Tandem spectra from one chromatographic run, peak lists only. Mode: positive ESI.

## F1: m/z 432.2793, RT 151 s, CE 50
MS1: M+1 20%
{"peaks": [[53.1526,89],[79.5932,100],[138.3743,89],[219.9805,88]]}

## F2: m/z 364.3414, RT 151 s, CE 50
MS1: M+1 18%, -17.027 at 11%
{"peaks": [[156.1198,86],[176.2093,80],[249.8260,80],[281.7725,100]]}

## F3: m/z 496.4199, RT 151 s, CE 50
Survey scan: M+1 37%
{"peaks": [[64.9710,88],[143.9758,87],[156.8641,89],[178.8807,96],[355.2224,100]]}

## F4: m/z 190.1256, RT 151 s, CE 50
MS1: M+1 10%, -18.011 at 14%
{"peaks": [[50.1188,85],[55.2806,100],[80.1199,80],[120.4070,71]]}

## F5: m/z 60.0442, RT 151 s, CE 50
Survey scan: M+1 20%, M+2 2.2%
{"peaks": [[42.0338,1],[43.0178,35],[60.0443,100]]}

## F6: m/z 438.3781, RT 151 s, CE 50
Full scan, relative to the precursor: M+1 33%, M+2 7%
{"peaks": [[68.0045,68],[79.4705,65],[89.0599,100],[168.2624,59]]}

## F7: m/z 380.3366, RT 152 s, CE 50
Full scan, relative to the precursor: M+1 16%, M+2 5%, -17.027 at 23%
{"peaks": [[62.9482,73],[89.0595,100],[219.0748,81],[248.2037,74]]}

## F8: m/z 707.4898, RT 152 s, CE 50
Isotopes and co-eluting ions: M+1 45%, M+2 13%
{"peaks": [[233.9763,31],[239.8018,30],[327.0784,76],[361.6900,33],[383.1400,42],[439.2050,50],[495.2650,99],[551.3280,100],[607.3936,39]]}

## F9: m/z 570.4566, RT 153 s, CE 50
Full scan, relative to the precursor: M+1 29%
{"peaks": [[60.5405,86],[89.0599,100],[98.3610,91],[119.3176,81],[217.8200,88],[257.7060,90]]}

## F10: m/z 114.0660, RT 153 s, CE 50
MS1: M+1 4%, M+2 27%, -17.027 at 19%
{"peaks": [[41.9601,16],[44.0495,86],[114.0660,100]]}

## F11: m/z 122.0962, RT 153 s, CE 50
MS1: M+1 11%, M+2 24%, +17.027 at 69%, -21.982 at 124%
{"peaks": [[52.1115,5],[53.0910,5],[80.1775,5],[91.0162,5],[119.4487,5],[122.0963,100]]}

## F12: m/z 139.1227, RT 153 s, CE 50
{"peaks": [[57.9153,12],[87.9443,13],[92.1103,22],[121.0398,42],[139.1230,100]]}

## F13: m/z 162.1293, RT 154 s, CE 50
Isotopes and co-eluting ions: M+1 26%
{"peaks": [[41.3371,36],[57.1100,43],[59.2035,40],[91.0027,37],[100.1122,72],[162.1290,100]]}

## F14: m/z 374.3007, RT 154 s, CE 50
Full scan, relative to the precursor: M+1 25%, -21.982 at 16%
{"peaks": [[54.1227,84],[56.4783,87],[64.1153,82],[65.7652,91],[80.8042,89],[102.5070,87],[112.1869,81],[127.6155,80],[155.2984,100],[156.8014,94],[289.0064,85]]}

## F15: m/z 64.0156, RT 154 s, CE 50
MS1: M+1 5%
{"peaks": [[49.9752,100],[57.2145,99]]}

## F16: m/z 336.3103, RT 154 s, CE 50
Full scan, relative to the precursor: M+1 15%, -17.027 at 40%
{"peaks": [[82.0017,100],[118.3130,77],[210.1188,86]]}

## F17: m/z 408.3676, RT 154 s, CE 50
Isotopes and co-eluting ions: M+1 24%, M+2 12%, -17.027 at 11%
{"peaks": [[87.0222,67],[89.0594,100],[94.0801,89],[94.9014,78],[120.1515,84]]}

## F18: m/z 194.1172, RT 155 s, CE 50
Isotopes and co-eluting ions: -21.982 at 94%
{"peaks": [[58.0653,30],[81.0980,16],[107.0489,23],[135.0441,100],[194.1177,60]]}

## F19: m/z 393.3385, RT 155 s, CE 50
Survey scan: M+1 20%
{"peaks": [[68.4658,11],[135.9422,12],[251.1655,21],[322.2526,100]]}

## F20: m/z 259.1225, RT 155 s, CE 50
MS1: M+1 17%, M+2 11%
{"peaks": [[116.9732,24],[167.0732,100],[237.7832,26],[259.1205,35]]}

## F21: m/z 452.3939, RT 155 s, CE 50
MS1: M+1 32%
{"peaks": [[68.9620,69],[89.0601,100],[250.9146,62],[359.1512,66],[416.5010,64]]}

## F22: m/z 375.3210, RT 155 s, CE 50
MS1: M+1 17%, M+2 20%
{"peaks": [[86.4596,92],[104.1365,93],[113.7003,100],[114.6189,90],[293.7215,86]]}

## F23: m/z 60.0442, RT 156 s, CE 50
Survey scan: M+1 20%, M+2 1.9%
{"peaks": [[42.0338,1],[43.0178,35],[60.0443,100]]}

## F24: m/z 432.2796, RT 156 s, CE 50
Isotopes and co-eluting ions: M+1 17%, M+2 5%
{"peaks": [[55.7829,70],[58.8856,72],[80.3210,81],[89.0602,100],[95.1611,79],[110.8410,78],[275.3181,82]]}

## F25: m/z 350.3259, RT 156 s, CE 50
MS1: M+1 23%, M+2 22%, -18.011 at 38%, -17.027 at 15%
{"peaks": [[67.4692,100],[111.2340,82],[187.4818,89]]}

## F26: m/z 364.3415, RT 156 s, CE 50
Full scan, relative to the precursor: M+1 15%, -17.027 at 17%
{"peaks": [[94.5260,100],[109.2189,88]]}

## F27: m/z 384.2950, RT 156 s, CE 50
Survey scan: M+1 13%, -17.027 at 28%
{"peaks": [[59.0489,100],[62.0850,78],[84.4632,96],[234.2410,91]]}

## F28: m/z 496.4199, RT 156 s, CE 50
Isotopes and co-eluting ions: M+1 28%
{"peaks": [[84.0767,68],[89.0592,100],[103.9701,62],[180.0359,70]]}

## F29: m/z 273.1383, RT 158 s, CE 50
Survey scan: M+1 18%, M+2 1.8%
{"peaks": [[167.0728,65],[180.0811,100],[232.9657,22],[273.1402,55]]}

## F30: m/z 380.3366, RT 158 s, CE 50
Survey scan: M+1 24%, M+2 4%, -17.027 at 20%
{"peaks": [[66.1910,100],[95.0399,91],[95.9480,93],[104.6096,92],[124.6425,87],[130.6713,96],[215.1004,99]]}

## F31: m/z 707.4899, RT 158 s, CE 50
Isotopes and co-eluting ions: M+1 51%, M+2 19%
{"peaks": [[200.1126,28],[327.0793,79],[383.1396,91],[439.2011,51],[495.2643,100],[551.3285,96],[607.3895,56]]}

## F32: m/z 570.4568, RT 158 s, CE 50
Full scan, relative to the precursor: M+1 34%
{"peaks": [[89.0594,100],[122.1513,47],[224.8479,57],[405.8316,54],[532.3353,53]]}

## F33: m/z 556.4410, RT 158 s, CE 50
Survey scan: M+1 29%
{"peaks": [[89.0597,100],[89.8929,57],[113.9884,68],[167.9696,63],[338.1602,58]]}

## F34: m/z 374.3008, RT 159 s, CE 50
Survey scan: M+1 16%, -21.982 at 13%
{"peaks": [[50.9617,81],[153.8155,68],[201.7617,100],[293.0092,74]]}

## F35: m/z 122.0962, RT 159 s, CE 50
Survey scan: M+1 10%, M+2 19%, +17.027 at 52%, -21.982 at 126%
{"peaks": [[47.6737,7],[53.9528,6],[78.0935,5],[122.0964,100]]}

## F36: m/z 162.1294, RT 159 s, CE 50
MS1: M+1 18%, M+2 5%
{"peaks": [[41.0563,39],[44.0494,60],[72.0809,56],[100.1121,100],[162.1295,58]]}

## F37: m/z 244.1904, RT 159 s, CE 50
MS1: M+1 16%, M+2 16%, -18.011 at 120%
{"peaks": [[78.3655,85],[144.2755,85],[152.9940,100],[173.4816,98],[174.4957,85],[186.0029,96]]}

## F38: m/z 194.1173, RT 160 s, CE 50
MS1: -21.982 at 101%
{"peaks": [[58.0651,14],[107.0494,22],[135.0438,100],[194.1181,50]]}

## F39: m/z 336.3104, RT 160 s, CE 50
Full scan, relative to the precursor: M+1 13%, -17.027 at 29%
{"peaks": [[64.0390,97],[71.0322,97],[75.9462,99],[161.0648,100]]}

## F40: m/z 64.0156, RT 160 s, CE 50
{"peaks": [[62.9843,94],[63.0791,100]]}

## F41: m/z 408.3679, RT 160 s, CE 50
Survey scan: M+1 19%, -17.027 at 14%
{"peaks": [[55.8470,92],[56.9762,98],[89.0595,100],[89.4799,85],[94.8331,91]]}

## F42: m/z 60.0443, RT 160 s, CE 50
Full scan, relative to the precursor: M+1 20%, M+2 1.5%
{"peaks": [[42.0338,1],[43.0178,31],[60.0443,100]]}

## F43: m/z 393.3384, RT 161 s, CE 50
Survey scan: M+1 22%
{"peaks": [[182.1351,13],[236.1438,13],[251.1679,21],[322.2528,100]]}

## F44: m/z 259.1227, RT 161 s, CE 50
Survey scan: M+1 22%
{"peaks": [[72.0653,30],[139.0492,27],[149.1434,28],[167.0734,100],[259.1226,35]]}

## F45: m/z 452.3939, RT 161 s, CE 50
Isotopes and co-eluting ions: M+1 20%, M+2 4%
{"peaks": [[89.0597,100],[103.9673,64],[197.2233,71],[405.6789,63]]}

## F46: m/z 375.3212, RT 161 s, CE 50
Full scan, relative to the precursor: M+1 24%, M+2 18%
{"peaks": [[68.5721,83],[69.9686,98],[133.3664,82],[138.3133,88],[212.6085,87],[347.7451,100],[353.8924,76]]}

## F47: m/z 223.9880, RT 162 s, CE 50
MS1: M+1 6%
{"peaks": [[55.9494,94],[61.5763,100],[63.4976,80],[83.7622,88]]}

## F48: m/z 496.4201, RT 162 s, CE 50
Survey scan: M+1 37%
{"peaks": [[62.5760,76],[81.8354,98],[88.7871,78],[190.5157,100],[197.8687,90]]}

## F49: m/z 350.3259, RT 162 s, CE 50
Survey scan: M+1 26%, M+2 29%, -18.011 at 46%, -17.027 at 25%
{"peaks": [[78.3756,87],[112.8214,87],[113.8988,100],[135.0526,90],[192.5982,91],[216.3642,90],[216.7381,84]]}

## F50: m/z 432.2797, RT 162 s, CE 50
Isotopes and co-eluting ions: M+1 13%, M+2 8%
{"peaks": [[60.8256,98],[62.3586,100],[70.8793,86],[79.4195,88],[128.6321,82]]}

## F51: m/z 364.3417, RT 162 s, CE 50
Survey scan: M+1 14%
{"peaks": [[64.6142,76],[80.8998,84],[132.3770,81],[204.8979,85],[207.8023,100]]}

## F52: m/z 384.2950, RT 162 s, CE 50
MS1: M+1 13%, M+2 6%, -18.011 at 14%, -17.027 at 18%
{"peaks": [[74.6181,100],[143.0641,96],[146.3826,95]]}

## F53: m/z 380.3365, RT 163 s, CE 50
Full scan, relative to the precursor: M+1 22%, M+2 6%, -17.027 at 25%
{"peaks": [[77.2262,100],[89.0590,88],[110.4524,86],[333.8985,90]]}

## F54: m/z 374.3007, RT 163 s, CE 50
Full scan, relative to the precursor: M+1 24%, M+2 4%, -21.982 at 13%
{"peaks": [[96.1006,86],[158.9028,97],[246.7447,100],[262.0690,97],[294.0430,96]]}

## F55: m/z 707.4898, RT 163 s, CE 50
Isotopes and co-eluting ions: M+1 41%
{"peaks": [[155.0662,80],[255.3037,84],[305.1827,78],[308.8905,81],[356.2354,81],[552.9896,100]]}

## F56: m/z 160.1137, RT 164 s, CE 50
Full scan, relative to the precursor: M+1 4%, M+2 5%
{"peaks": [[42.1239,29],[59.6280,29],[62.6756,35],[86.0966,54],[91.5557,34],[107.3147,39],[141.4872,32],[160.1142,100]]}

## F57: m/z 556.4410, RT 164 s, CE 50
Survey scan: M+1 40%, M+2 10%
{"peaks": [[63.5179,100],[65.7133,74],[69.7075,86],[101.4356,78],[104.1985,79],[155.7554,80],[212.8804,87],[278.9326,88]]}

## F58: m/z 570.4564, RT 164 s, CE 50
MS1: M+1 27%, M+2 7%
{"peaks": [[72.5960,97],[87.6631,76],[124.2336,78],[163.1408,100],[225.9050,81],[289.8523,81],[310.5394,78]]}

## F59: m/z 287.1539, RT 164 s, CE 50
{"peaks": [[81.0698,18],[94.0084,15],[97.0052,24],[107.9508,17],[177.0680,68],[180.0806,100],[181.0887,27],[237.0002,14]]}

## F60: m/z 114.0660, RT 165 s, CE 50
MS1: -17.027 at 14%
{"peaks": [[44.0495,77],[114.0663,100]]}

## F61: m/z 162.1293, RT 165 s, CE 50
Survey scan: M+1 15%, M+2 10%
{"peaks": [[52.3662,46],[98.7188,45],[104.7778,45],[132.8612,46],[162.1292,100]]}

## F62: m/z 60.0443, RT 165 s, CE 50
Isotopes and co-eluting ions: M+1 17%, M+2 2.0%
{"peaks": [[42.0338,1],[43.0178,37],[60.0444,100]]}

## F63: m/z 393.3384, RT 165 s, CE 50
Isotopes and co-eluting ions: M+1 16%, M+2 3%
{"peaks": [[53.0974,11],[56.2322,11],[98.1698,11],[106.3424,11],[170.2817,11],[200.5139,11],[200.5858,11],[250.1593,15],[251.1677,22],[322.2537,100]]}

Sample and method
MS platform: Thermo Orbitrap Exploris 240
Run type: blank
Data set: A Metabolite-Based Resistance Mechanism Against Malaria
